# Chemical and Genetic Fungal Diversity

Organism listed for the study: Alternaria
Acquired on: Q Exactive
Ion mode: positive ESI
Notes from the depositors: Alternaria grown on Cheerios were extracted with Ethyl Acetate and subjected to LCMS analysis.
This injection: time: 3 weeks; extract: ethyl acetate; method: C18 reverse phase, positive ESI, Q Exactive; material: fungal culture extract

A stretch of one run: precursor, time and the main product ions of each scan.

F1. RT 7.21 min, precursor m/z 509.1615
259.0767 69
276.0909 154
277.0872 999
278.0907 75
367.3194 62
467.3117 228
468.3156 95
509.1607 708

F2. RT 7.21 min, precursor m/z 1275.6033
282.1457 159
298.1404 66
299.1480 73
608.2523 49
613.2308 127
907.4004 999
908.4034 269

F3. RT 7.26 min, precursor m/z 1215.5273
319.0855 282
320.0927 169
337.0962 258
338.1037 215
360.1122 149
361.1190 100
364.0342 282
423.1116 87
424.1189 153
468.0593 102
474.1434 120
485.1357 130
487.1505 163
523.1496 88
553.2114 100
566.2418 90
578.1683 115
584.2527 690
585.2574 116
591.1770 489
660.2841 114
688.2773 999
689.2836 387
706.2877 463
707.2916 90
793.3113 273
811.3209 150
828.3248 255

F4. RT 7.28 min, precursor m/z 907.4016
72.0807 99
157.1330 20
185.1281 45
199.1435 39
227.1389 75
278.1751 19
280.1302 94
282.1458 459
283.1491 48
298.1404 203
298.1751 70
299.1481 212
300.1520 25
323.1733 27
326.2066 139
327.2097 24
372.0861 38
411.2589 88
510.3270 107
511.3308 36
583.1815 21
595.3796 69
596.3809 19
608.2533 90
613.2310 229
614.2340 54
631.2427 23
907.4006 999

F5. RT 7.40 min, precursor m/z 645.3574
273.0727 46
413.2859 999
414.2894 118
645.3567 122

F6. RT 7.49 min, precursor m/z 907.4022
72.0807 29
227.1385 25
251.0908 39
280.1300 104
282.1456 547
283.1490 55
298.1407 238
298.1740 22
299.1479 249
300.1518 26
323.1721 33
326.2062 47
372.0852 44
411.2584 32
510.3279 38
583.1830 24
608.2525 93
613.2309 222
614.2338 56
631.2416 30
907.4003 999

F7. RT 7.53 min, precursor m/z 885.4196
608.2524 999
609.2542 237
649.2784 198
650.2815 49

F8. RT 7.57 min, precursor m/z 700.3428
139.0387 53
176.0440 50
219.1011 65
261.1117 49
283.0934 999
284.0970 85
284.1614 82
295.0934 205
296.1009 265
297.1067 44
313.1039 110
439.1717 502
440.1745 76
449.2790 40
700.3422 479

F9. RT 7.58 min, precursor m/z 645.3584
273.0728 52
413.2861 999
414.2896 116
645.3547 126

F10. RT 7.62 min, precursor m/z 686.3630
176.0441 42
300.1560 58
321.1452 215
365.1708 142
391.1869 59
409.1975 999
410.2013 158
453.2810 93
686.3610 150

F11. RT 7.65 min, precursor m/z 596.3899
268.1302 64
278.1746 58
283.1535 295
284.1609 154
299.1482 48
300.1561 325
319.2234 999
320.2267 82
341.1823 59
596.3907 964

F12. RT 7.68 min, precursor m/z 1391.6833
282.1457 125
298.1404 51
299.1479 54
613.2309 105
907.4002 999
908.4032 194
